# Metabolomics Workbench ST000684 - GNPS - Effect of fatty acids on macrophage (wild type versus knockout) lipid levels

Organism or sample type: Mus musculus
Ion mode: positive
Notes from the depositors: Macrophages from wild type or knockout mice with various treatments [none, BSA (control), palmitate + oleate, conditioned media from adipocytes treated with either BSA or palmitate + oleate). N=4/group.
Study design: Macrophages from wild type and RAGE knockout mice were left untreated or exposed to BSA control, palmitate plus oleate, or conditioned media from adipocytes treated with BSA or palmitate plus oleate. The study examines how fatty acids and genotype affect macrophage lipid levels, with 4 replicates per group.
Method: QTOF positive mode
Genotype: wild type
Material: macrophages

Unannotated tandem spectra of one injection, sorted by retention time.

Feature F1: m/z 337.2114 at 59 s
# mz|I(rel)
59.0632|1.000
279.0912|0.042
337.2159|0.987

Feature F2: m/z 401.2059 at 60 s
# mz|I(rel)
59.0626|0.597
88.1132|0.515
89.1161|0.142
149.1264|0.028
313.1470|0.059
341.0945|0.070
366.2908|0.039
366.3234|0.027
383.3175|0.072
384.2805|0.052
384.3005|0.057
401.2089|1.000

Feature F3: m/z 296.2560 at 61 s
# mz|I(rel)
149.0231|1.000
205.0857|0.157
279.1591|0.186
296.2556|0.109

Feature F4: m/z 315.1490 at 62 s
# mz|I(rel)
59.0625|0.128
81.0750|0.121
88.1133|0.113
91.0551|1.000
92.0573|0.614
93.0643|0.156
149.0209|0.822
149.0589|0.164
150.0251|0.882
151.0269|0.889
194.9600|0.153
206.0854|0.140
207.0917|0.413
244.2172|0.247
254.2531|0.117
255.1815|0.117
256.2354|0.228
265.2181|0.229
280.2339|0.473
280.2522|0.133
298.1789|0.210
298.2484|0.511

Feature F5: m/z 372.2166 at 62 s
# mz|I(rel)
59.0630|1.000
60.0677|0.127
60.0823|0.113
88.1129|0.100
119.0825|0.046
123.1170|0.046
211.0988|0.040
268.2690|0.072
269.2695|0.218
295.2202|0.048
305.2098|0.073
319.2663|0.115
323.2179|0.042
337.2331|0.101
337.2728|0.168
354.2667|0.066
355.1091|0.357
355.1864|0.053
355.2430|0.150
355.2733|0.074
355.2994|0.188

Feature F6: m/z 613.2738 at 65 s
# mz|I(rel)
301.1394|0.164
335.1244|1.000
613.2794|0.258

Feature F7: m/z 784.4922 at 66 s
# mz|I(rel)
184.0709|0.056
274.2736|1.000
387.2887|0.072
599.5062|0.175

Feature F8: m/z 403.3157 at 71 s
# mz|I(rel)
59.0627|1.000
119.0842|0.058
125.1051|0.100
184.0732|0.061
185.0762|0.067
274.2674|0.177
274.2822|0.054
315.1756|0.043
336.2625|0.090
368.2924|0.172
386.3024|0.096

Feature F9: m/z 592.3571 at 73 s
# mz|I(rel)
146.9807|0.015
184.0741|0.138
314.2354|0.010
314.2886|0.007
409.2675|0.012
451.3040|0.034
533.2604|0.075
534.3314|0.010
534.3538|0.024
574.3086|0.008
574.5230|0.015
592.3530|1.000

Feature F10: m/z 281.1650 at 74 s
# mz|I(rel)
149.0225|0.511
150.0259|0.779
151.0283|1.000
205.0850|0.069
206.0886|0.068
207.0908|0.197
281.1640|0.336

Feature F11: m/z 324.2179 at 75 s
# mz|I(rel)
139.0140|0.040
149.0217|0.501
184.1994|0.023
205.0858|0.251
223.1137|0.026
231.1239|0.026
264.1691|0.028
271.2040|0.038
279.0912|0.153
279.1575|0.341
282.1871|0.038
289.1777|0.085
289.2085|0.058
307.1579|0.070
307.2225|0.102
307.2469|0.020
324.2199|1.000

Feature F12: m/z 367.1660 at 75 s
# mz|I(rel)
84.0819|0.026
88.1129|0.603
89.1152|0.192
123.1157|0.030
183.1090|0.041
184.0697|0.044
292.1478|0.024
294.2793|0.080
301.1347|0.045
307.2667|0.045
322.2993|0.116
349.2682|0.040
350.1761|0.027
367.1667|1.000

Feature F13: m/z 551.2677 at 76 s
# mz|I(rel)
59.0624|0.072
119.0874|0.014
133.0907|0.010
164.0116|0.011
211.0955|0.006
237.2124|0.010
273.2615|0.035
311.2455|0.018
388.2838|0.058
410.2666|0.008
410.2952|0.008
492.2845|0.046
493.3404|0.009
508.2481|0.075
533.3802|0.024
534.2430|0.027
534.2667|0.022
549.6476|0.020
551.2705|1.000

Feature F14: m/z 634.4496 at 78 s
# mz|I(rel)
89.0603|0.009
133.0840|0.020
177.1152|0.021
184.0727|0.112
185.0820|0.010
247.1989|0.008
247.2083|0.014
273.2207|0.015
279.1511|0.008
291.2304|0.038
335.2643|0.015
491.2897|0.025
493.3192|0.013
493.3678|0.008
575.2071|0.016
598.3445|0.012
617.4254|0.181
634.4511|1.000

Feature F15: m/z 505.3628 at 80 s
# mz|I(rel)
59.0634|0.109
88.1118|0.006
184.0764|0.013
204.1860|0.016
347.2007|0.015
357.1544|0.006
361.2855|0.028
362.2583|0.006
362.2790|0.080
363.2810|0.043
363.2961|0.006
364.2849|0.137
423.2657|0.010
445.2155|0.007
445.2542|0.014
446.2286|0.007
447.3399|0.021
470.3564|0.018
473.3334|0.007
505.3632|1.000

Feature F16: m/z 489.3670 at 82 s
# mz|I(rel)
59.0631|0.145
105.0702|0.015
119.0492|0.009
184.0786|0.015
383.3034|0.010
392.3483|0.038
409.3597|0.037
411.2776|0.015
413.3228|0.016
429.2369|0.018
429.2457|0.013
429.2865|0.021
429.3029|0.021
431.3204|0.020
443.3565|0.013
444.3182|0.031
454.3154|0.023
471.3078|0.044
471.3380|0.026
472.2920|0.008
487.8311|0.016
489.3680|1.000

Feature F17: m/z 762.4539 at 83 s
# mz|I(rel)
184.0731|0.098
339.2893|0.013
478.3285|0.015
577.5164|0.162
579.3475|0.010
672.3896|0.007
703.3175|0.009
704.4189|0.065
726.4299|0.060
744.4391|0.151
760.0124|0.009
762.4505|1.000

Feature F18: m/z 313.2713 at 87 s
# mz|I(rel)
91.0548|0.770
149.0220|1.000
205.0845|0.328
239.0705|0.046
313.2690|0.087

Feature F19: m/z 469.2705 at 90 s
# mz|I(rel)
59.0612|0.185
104.1047|0.139
125.0016|0.081
184.0759|0.271
283.1801|0.119
284.1828|0.291
298.1140|0.209
341.2281|0.089
342.2114|0.101
343.2189|0.222
349.1650|0.647
409.1731|0.147
411.2828|0.098
423.2823|0.149
425.2895|0.075
425.3043|0.075
434.3226|0.076
435.2820|0.076
437.2690|0.076
451.2794|1.000
452.3583|0.125
452.3952|0.103

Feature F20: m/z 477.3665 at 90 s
# mz|I(rel)
59.0624|0.125
102.1267|0.041
119.0360|0.009
184.0704|0.032
199.1105|0.015
229.1192|0.016
311.1551|0.014
314.2787|0.033
368.3089|0.015
383.2787|0.010
396.3238|0.016
414.3168|0.027
433.2892|0.022
442.3260|0.028
459.3531|0.115
459.3837|0.022
460.2268|0.039
460.2796|0.028
460.3169|0.008
460.3614|0.011
468.2718|0.011
477.3700|1.000

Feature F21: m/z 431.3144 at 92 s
# mz|I(rel)
59.0630|0.044
173.0938|0.055
191.1067|0.050
199.1153|0.066
274.2718|0.087
289.2156|0.061
351.2697|0.130
353.2809|0.059
367.3079|0.051
369.2702|0.042
369.3076|0.054
377.2729|0.067
377.2873|0.067
387.2948|0.063
395.2917|0.321
395.3109|0.112
396.3166|0.068
397.2966|0.062
397.3182|0.050
413.3078|0.564
414.3073|0.043
431.3199|1.000

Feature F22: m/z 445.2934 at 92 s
# mz|I(rel)
149.1320|0.072
205.1930|0.055
301.2150|1.000
319.2283|0.142
427.2992|0.059

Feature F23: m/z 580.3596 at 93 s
# mz|I(rel)
184.0719|0.251
217.1068|0.030
282.0689|0.010
301.1392|0.074
302.1425|0.068
364.2643|0.025
439.3216|0.032
522.3552|0.167
580.3615|1.000

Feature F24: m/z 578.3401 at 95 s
# mz|I(rel)
184.0726|0.110
211.2045|0.022
252.2636|0.028
264.2638|0.024
282.2799|0.520
292.2993|0.021
300.2892|0.395
364.2606|0.063
390.2742|0.128
437.2851|0.136
437.3316|0.046
459.2515|0.045
518.3143|0.046
519.3138|0.021
520.3516|0.031
535.2309|0.033
560.3364|0.041
561.2848|0.023
578.3477|1.000

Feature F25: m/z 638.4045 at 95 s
# mz|I(rel)
184.0714|0.176
461.3244|0.012
497.3461|0.013
518.3245|0.009
523.4648|0.008
580.3646|0.106
602.3392|0.017
603.5144|0.007
620.3313|0.007
620.3769|0.024
621.3527|0.008
638.4008|1.000

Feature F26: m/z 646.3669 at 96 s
# mz|I(rel)
184.0711|1.000
266.2830|0.049
283.2884|0.061
300.2888|0.051
364.2628|0.116
388.1048|0.066
463.3073|0.162
463.3419|0.063
505.3427|0.131
505.3749|0.046
518.3304|0.056
586.3516|0.048
587.2724|0.069
587.3226|0.210
628.3400|0.112
628.3666|0.208
628.4104|0.096
629.3164|0.046
629.4716|0.150
644.3203|0.074
644.3755|0.056

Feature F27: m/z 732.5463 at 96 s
# mz|I(rel)
133.0850|0.011
177.1141|0.013
184.0724|0.225
282.2807|0.020
283.2801|0.012
300.2890|0.023
301.1348|0.022
301.2874|0.010
302.1419|0.014
453.2996|0.027
454.2986|0.063
544.3368|0.010
591.4072|0.013
672.3931|0.010
673.3717|0.027
674.4024|0.096
696.3885|0.012
696.4168|0.024
696.4508|0.014
714.4305|0.143
715.5175|0.088
732.5441|1.000

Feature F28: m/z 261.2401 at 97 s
# mz|I(rel)
57.0756|0.047
59.0620|0.095
89.0565|0.136
98.9767|1.000
99.9789|0.510
107.0705|0.192
135.1190|0.096
140.0007|0.183
140.0097|0.073
141.0013|0.147
141.0429|0.098
158.9964|0.128
159.0267|0.052
159.9947|0.052
160.0245|0.052
160.0321|0.240
201.0276|0.088
201.0527|0.059
201.0657|0.234
226.1885|0.372
243.1477|0.064
244.1799|0.097

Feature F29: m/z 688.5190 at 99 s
# mz|I(rel)
133.0829|0.026
177.1116|0.023
184.0722|0.479
364.2556|0.032
483.3724|0.023
503.3069|0.047
505.3181|0.025
505.3485|0.024
529.3575|0.023
547.3894|0.025
628.3459|0.033
629.3009|0.060
629.3462|0.054
630.4114|0.046
644.3414|0.023
653.4744|0.029
670.3798|0.084
670.4380|0.029
671.4816|0.081
671.5074|0.026
686.2565|0.024
688.5181|1.000

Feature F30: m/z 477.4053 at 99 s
# mz|I(rel)
59.0630|0.802
89.0617|0.184
102.1289|0.351
149.1371|0.179
184.0765|0.294
199.0921|0.138
229.1379|0.148
239.1018|0.302
279.1596|0.163
301.1358|0.127
368.3257|0.188
376.2107|0.142
393.2270|0.145
405.2930|0.098
416.2282|0.299
433.2375|0.229
434.2344|1.000
442.2739|0.206
442.3087|0.360
442.3371|0.103
459.2979|0.367
460.2817|0.262

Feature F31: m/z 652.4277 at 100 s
# mz|I(rel)
184.0728|0.246
373.2068|0.040
374.2120|0.064
475.3359|0.054
511.3612|0.121
594.3724|1.000
616.3883|0.046
634.3877|0.125

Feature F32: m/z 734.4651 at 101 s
# mz|I(rel)
184.0724|0.563
658.4078|0.045
662.4069|0.084
674.2003|0.056
676.4188|1.000
698.4357|0.234
699.4286|0.044
716.4164|0.100
716.4511|0.190

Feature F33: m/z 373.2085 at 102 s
# mz|I(rel)
59.0611|0.038
88.1138|0.007
123.1180|0.005
150.1379|0.012
184.0713|0.019
263.2400|0.035
271.9353|0.043
283.2614|0.034
284.2574|0.020
284.2702|0.092
284.2871|0.012
295.1934|0.008
306.2572|0.029
323.2545|0.021
324.2662|0.091
337.3259|0.009
338.3111|0.013
356.2751|0.009
373.2121|1.000

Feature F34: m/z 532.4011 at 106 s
# mz|I(rel)
88.1117|0.197
146.9808|0.182
327.2865|0.303
389.3039|0.101
390.3083|0.066
391.3087|0.493
473.2628|1.000

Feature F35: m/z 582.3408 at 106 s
# mz|I(rel)
184.0720|0.050
185.0786|0.037
186.0735|0.037
341.2986|0.036
396.3269|0.015
441.3209|0.351
523.3583|0.046
524.3646|0.131
539.3059|0.032
564.3324|0.029
564.3702|0.014
565.4337|0.014
582.3419|1.000

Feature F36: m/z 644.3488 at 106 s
# mz|I(rel)
184.0717|0.052
459.2779|0.069
461.3195|0.715
585.3080|1.000
627.2633|0.112

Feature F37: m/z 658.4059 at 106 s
# mz|I(rel)
184.0712|0.305
459.2761|0.044
475.3047|0.682
517.3578|0.091
599.2955|1.000
640.3634|0.049
641.4676|0.042
656.2601|0.053

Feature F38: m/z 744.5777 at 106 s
# mz|I(rel)
184.0706|0.342
252.2629|0.052
282.2780|0.854
300.2879|0.493
561.3779|0.065
600.5083|0.036
603.4023|0.036
603.5449|0.058
625.3215|0.046
647.4746|0.049
684.3734|0.038
685.3685|0.082
686.4308|0.102
708.4065|0.039
726.3721|0.061
726.4161|0.121
727.4243|0.091
744.5815|1.000

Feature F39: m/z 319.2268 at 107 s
# mz|I(rel)
93.0698|0.043
121.1022|0.049
149.1335|0.191
191.1036|0.043
205.1937|0.071
301.2159|1.000
302.2207|0.246
319.2308|0.808

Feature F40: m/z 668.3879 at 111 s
# mz|I(rel)
184.0725|0.020
485.3235|0.145
553.4977|0.011
608.3472|0.052
608.3878|0.017
609.3129|0.204
650.4113|0.023
668.3909|1.000

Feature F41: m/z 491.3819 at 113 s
# mz|I(rel)
59.0628|0.121
184.0778|0.016
205.1980|0.008
301.2168|0.030
302.2195|0.055
323.1115|0.014
360.3627|0.038
379.1562|0.008
379.1837|0.008
413.2834|0.017
431.2998|0.008
435.2248|0.018
446.3046|0.015
449.1830|0.008
456.2884|0.010
456.3276|0.017
456.3492|0.016
459.3083|0.008
473.2891|0.019
473.3759|0.036
473.3997|0.013
491.3825|1.000

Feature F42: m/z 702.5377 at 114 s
# mz|I(rel)
89.0611|0.008
133.0847|0.018
177.1113|0.016
184.0731|0.123
265.1609|0.009
315.2938|0.016
424.2956|0.007
425.3288|0.014
503.3098|0.018
517.3875|0.012
519.3631|0.012
642.2861|0.008
643.3081|0.011
643.3463|0.039
644.3962|0.032
667.3672|0.007
684.3686|0.017
684.4111|0.062
685.5101|0.108
700.1619|0.010
700.2911|0.007
702.5320|1.000

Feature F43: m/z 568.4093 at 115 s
# mz|I(rel)
184.0722|0.104
492.3443|0.062
510.3548|1.000
568.4047|0.187

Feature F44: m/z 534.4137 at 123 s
# mz|I(rel)
88.1124|0.100
149.0240|0.131
205.0842|0.076
256.2634|1.000
279.1587|0.160
393.3035|0.093
475.2722|0.076
534.4138|0.826

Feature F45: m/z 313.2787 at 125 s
# mz|I(rel)
59.0629|0.110
91.0552|0.868
149.0223|1.000
205.0872|0.351
239.0687|0.064

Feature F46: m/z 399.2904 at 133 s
# mz|I(rel)
59.0649|0.121
149.1311|0.111
151.1063|0.096
173.1374|0.091
177.1182|0.092
199.0692|0.236
269.1963|0.185
279.1577|0.072
279.2193|0.841
297.2289|0.075
299.1595|0.250
317.1628|0.162
335.2525|0.079
339.2134|0.247
339.2492|0.293
339.2798|0.080
353.3228|0.089
358.1892|0.262
363.2836|0.082
363.3071|0.107
381.3120|1.000
382.2891|0.169

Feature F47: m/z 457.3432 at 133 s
# mz|I(rel)
59.0624|0.051
295.1954|0.440
296.1994|1.000
337.2235|0.054
355.2176|0.082
356.2199|0.223
397.2393|0.053
397.2857|0.085
416.2556|0.042

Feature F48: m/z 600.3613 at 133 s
# mz|I(rel)
137.0607|0.008
184.0723|0.079
206.1172|0.017
211.0937|0.009
317.0317|0.007
360.1222|0.035
364.2661|0.018
390.2814|0.015
415.2493|0.020
415.2703|0.011
443.2516|0.009
459.3035|0.034
459.3465|0.015
477.3219|0.017
502.3727|0.007
541.2784|0.028
541.3017|0.022
542.3018|0.010
557.2868|0.125
582.3748|0.007
582.3998|0.012
600.3535|1.000

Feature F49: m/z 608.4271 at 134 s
# mz|I(rel)
184.0739|0.254
313.1436|0.013
449.3623|0.025
467.3659|0.053
482.3608|0.022
590.3480|0.021
590.3951|0.010
606.4538|0.010
608.4218|1.000

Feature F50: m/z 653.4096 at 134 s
# mz|I(rel)
184.0717|0.080
295.1949|0.264
296.1995|0.188
341.3036|0.112
421.2699|0.051
450.3647|0.108
467.3735|0.084
468.3734|0.563
470.3285|0.108
477.3559|1.000
512.3708|0.055
551.4319|0.126
552.4364|0.585
593.3132|0.094
593.3564|0.136
594.3229|0.243
595.3381|0.074
603.3806|0.050
610.3248|0.050
612.4484|0.048
618.3738|0.460
635.4041|0.599

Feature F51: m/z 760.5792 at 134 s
# mz|I(rel)
184.0715|0.142
285.2713|0.013
314.3353|0.012
547.3291|0.013
577.3934|0.072
601.4659|0.016
640.3268|0.016
682.3606|0.015
684.4785|0.014
700.4171|0.093
701.3739|0.028
701.3941|0.084
702.4028|0.029
702.4487|0.060
702.4885|0.033
724.4456|0.025
724.4701|0.014
742.4336|0.026
742.4562|0.027
742.4798|0.064
743.5523|0.089
760.5773|1.000

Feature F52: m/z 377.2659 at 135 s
# mz|I(rel)
295.1937|0.676
336.2140|0.036
377.2625|1.000

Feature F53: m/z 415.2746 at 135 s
# mz|I(rel)
295.1937|1.000
355.2151|0.200
397.3118|0.139

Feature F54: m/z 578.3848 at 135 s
# mz|I(rel)
113.0604|0.057
141.0545|0.128
184.0730|0.632
215.0903|0.602
266.2831|0.107
279.2657|0.088
364.2605|1.000
437.3251|0.434
518.3167|0.042
520.3639|0.063
560.3294|0.059

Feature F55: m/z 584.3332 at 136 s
# mz|I(rel)
133.0910|0.010
184.0745|0.021
185.0746|0.014
301.0434|0.018
443.3141|0.073
456.2509|0.014
461.3383|0.012
525.3045|0.027
525.3694|0.031
526.2957|0.025
526.3743|0.220
529.2839|0.011
541.2939|0.180
549.4058|0.015
567.4225|0.010
567.4628|0.012
584.3350|1.000

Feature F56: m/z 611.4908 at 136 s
# mz|I(rel)
295.1932|0.839
355.2157|0.069
426.3319|0.046
524.3729|0.088
551.4330|1.000

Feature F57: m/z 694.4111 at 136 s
# mz|I(rel)
184.0722|0.039
341.3013|0.015
509.3830|0.109
511.3475|0.056
553.3576|0.013
573.4080|0.035
574.4183|0.118
579.5308|0.332
616.3817|0.015
634.3858|0.019
634.4330|0.062
635.3303|0.095
636.3768|0.014
636.4238|0.046
676.3958|0.031
676.4230|0.037
694.4148|1.000

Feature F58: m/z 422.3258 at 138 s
# mz|I(rel)
119.0846|0.064
121.1004|0.064
131.0847|0.076
133.1004|0.076
135.1164|0.064
145.0985|0.117
147.1177|0.065
159.1161|0.089
161.1337|0.068
171.1134|0.056
173.1340|0.070
175.1460|0.059
187.1495|0.069
201.1634|0.080
203.1810|0.065
215.1785|0.063
285.2225|0.059
295.2441|0.124
313.2503|0.404
387.2901|0.152
405.2975|1.000
422.3300|0.632

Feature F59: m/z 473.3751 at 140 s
# mz|I(rel)
59.0626|0.077
295.1947|0.028
303.2283|0.027
379.3050|0.020
395.3250|0.019
397.3107|0.022
412.3192|0.021
413.2857|0.018
413.3237|0.181
415.3220|0.413
473.3756|1.000

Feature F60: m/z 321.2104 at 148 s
# mz|I(rel)
98.9747|0.006
110.9777|0.010
135.0450|0.007
137.1299|0.007
149.0266|0.008
196.1104|0.008
200.9759|0.006
207.2103|0.006
238.1529|0.018
279.1458|0.009
303.2068|0.007
303.2270|0.035
303.2784|0.105
304.2307|0.018
304.2940|0.007
321.2074|1.000

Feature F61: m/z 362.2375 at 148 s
# mz|I(rel)
163.0652|0.068
185.1250|0.059
277.2195|0.072
279.2213|0.056
283.2683|0.081
295.2320|0.041
302.1470|0.117
302.2261|0.058
309.2395|0.097
321.2119|1.000
327.2657|0.243
345.1564|0.089
345.2523|0.087
345.2730|0.223
362.2425|0.137

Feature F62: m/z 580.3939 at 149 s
# mz|I(rel)
184.0709|0.102
301.1431|0.329
302.1438|0.325
439.3409|1.000
459.2211|0.212
520.2713|0.280
562.3477|0.095

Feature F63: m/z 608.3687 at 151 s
# mz|I(rel)
124.9993|0.043
149.0231|0.109
184.0722|1.000
185.0743|0.052
205.0833|0.094
232.1348|0.042
245.1321|0.041
279.1623|0.099
313.1422|0.378
330.1693|0.052
368.1204|0.065
392.2835|0.057
467.3428|0.825
548.3418|0.068
550.3889|0.139
590.3611|0.087
591.3417|0.063
